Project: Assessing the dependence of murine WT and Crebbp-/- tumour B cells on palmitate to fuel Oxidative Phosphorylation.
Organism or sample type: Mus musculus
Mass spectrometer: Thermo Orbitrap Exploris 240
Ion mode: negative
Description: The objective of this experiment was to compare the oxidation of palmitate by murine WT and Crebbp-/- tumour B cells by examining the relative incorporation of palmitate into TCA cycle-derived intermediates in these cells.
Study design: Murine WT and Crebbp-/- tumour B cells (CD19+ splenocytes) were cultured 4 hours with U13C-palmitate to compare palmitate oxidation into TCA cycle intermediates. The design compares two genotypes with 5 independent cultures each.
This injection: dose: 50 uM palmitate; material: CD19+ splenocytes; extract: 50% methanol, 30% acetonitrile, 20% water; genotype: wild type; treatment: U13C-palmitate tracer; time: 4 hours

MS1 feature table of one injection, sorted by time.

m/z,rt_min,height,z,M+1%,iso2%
262.907,16.38,1.1e5,-,-,-
117.929,16.41,2.2e5,-,-,-
272.883,16.41,1.4e5,-,-,-
192.911,16.41,1.2e5,-,-,-
118.918,16.41,6.7e4,-,-,-
91.022,16.44,4.8e5,-,-,-
377.983,16.44,5.4e4,-,-,-
118.051,16.44,3.8e4,-,-,-
134.986,16.46,4.1e4,-,-,-
80.965,16.48,7.0e5,-,-,-
74.025,16.48,1.3e5,-,-,-
165.058,16.54,6.2e4,-,-,-
94.993,16.56,4.5e5,-,-,-
169.098,16.57,4.0e5,-,-,-
294.912,16.57,6.0e4,-,-,-
376.860,16.59,4.2e4,-,-,-
94.982,16.61,4.3e4,-,-,-
80.965,16.62,6.7e5,-,-,-
194.952,16.64,1.3e5,-,-,-
165.058,16.66,6.5e4,-,-,-
89.024,16.67,4.3e5,-,-,-
162.960,16.67,1.7e5,-,-,-
117.929,16.67,7.1e4,-,-,-
354.878,16.67,5.6e4,1,22,-
169.098,16.72,3.9e5,-,-,-
162.960,16.72,1.9e5,-,-,-
180.958,16.72,9.2e4,-,-,-
90.971,16.74,3.0e5,-,-,-
91.022,16.76,4.8e5,-,-,-
78.959,16.76,6.4e4,-,-,-
117.929,16.81,2.7e5,-,-,-
195.906,16.81,1.6e5,-,-,-
118.918,16.81,7.6e4,-,-,-
89.024,16.82,4.4e5,-,-,-
272.883,16.82,4.7e4,-,-,-
192.920,16.82,4.1e4,-,-,-
118.952,16.91,3.6e4,-,-,-
73.030,16.97,3.9e5,-,-,-
165.058,16.97,6.0e4,-,-,-
94.993,17.00,4.5e5,-,-,-
169.098,17.02,4.1e5,-,-,-
254.919,17.07,1.4e5,-,-,-
117.929,17.10,3.2e5,-,-,-
195.906,17.10,3.1e5,-,-,-
272.883,17.10,1.2e5,-,-,-
192.911,17.10,9.6e4,-,-,-
118.918,17.10,7.8e4,-,-,-
96.970,17.12,4.6e5,-,-,-
91.022,17.20,4.7e5,-,-,-
74.025,17.24,1.3e5,-,-,-
162.960,17.27,1.3e5,-,-,-
195.906,17.28,2.3e5,-,-,-
117.929,17.28,1.1e5,-,-,-
272.883,17.28,1.0e5,-,-,-
169.098,17.32,4.4e5,-,-,-
169.098,17.37,4.3e5,-,-,-
162.960,17.37,1.2e5,-,-,-
74.025,17.38,1.2e5,-,-,-
73.030,17.40,3.8e5,-,-,-
89.024,17.44,4.4e5,-,-,-
162.960,17.44,1.2e5,-,-,-
96.970,17.45,4.4e5,-,-,-
165.058,17.47,6.1e4,-,-,-
90.971,17.53,3.3e5,-,-,-
176.942,17.55,3.3e4,-,-,-
191.020,17.57,6.8e4,-,-,-
165.019,17.57,4.7e4,-,-,-
91.022,17.60,4.5e5,-,-,-
90.971,17.60,3.3e5,-,-,-
169.098,17.62,4.3e5,-,-,-
73.030,17.62,3.9e5,-,-,-
96.970,17.63,4.5e5,-,-,-
116.929,17.65,5.5e5,-,-,-
74.025,17.65,1.3e5,-,-,-
272.883,17.65,3.8e4,-,-,-
80.965,17.67,6.6e5,-,-,-
162.960,17.68,1.1e5,-,-,-
165.058,17.73,5.6e4,-,-,-
94.993,17.75,4.5e5,-,-,-
172.970,17.80,1.5e5,-,-,-
91.022,17.92,4.8e5,-,-,-
96.960,17.92,3.4e4,-,-,-
91.022,17.97,4.6e5,-,-,-
73.030,17.97,3.8e5,-,-,-
250.948,17.98,2.1e5,-,-,-
162.960,18.03,9.3e4,-,-,-
162.960,18.10,9.9e4,-,-,-
165.058,18.13,5.6e4,-,-,-
74.025,18.15,1.3e5,-,-,-
162.960,18.18,9.0e4,-,-,-
91.022,18.23,4.4e5,-,-,-
90.971,18.25,3.7e5,-,-,-
195.906,18.25,1.8e5,-,-,-
117.929,18.25,1.2e5,-,-,-
272.883,18.25,8.9e4,-,-,-
114.934,18.25,5.3e4,-,-,-
162.960,18.36,9.3e4,-,-,-
328.925,18.38,1.6e5,-,-,-
74.025,18.39,1.2e5,-,-,-
165.058,18.43,5.7e4,-,-,-
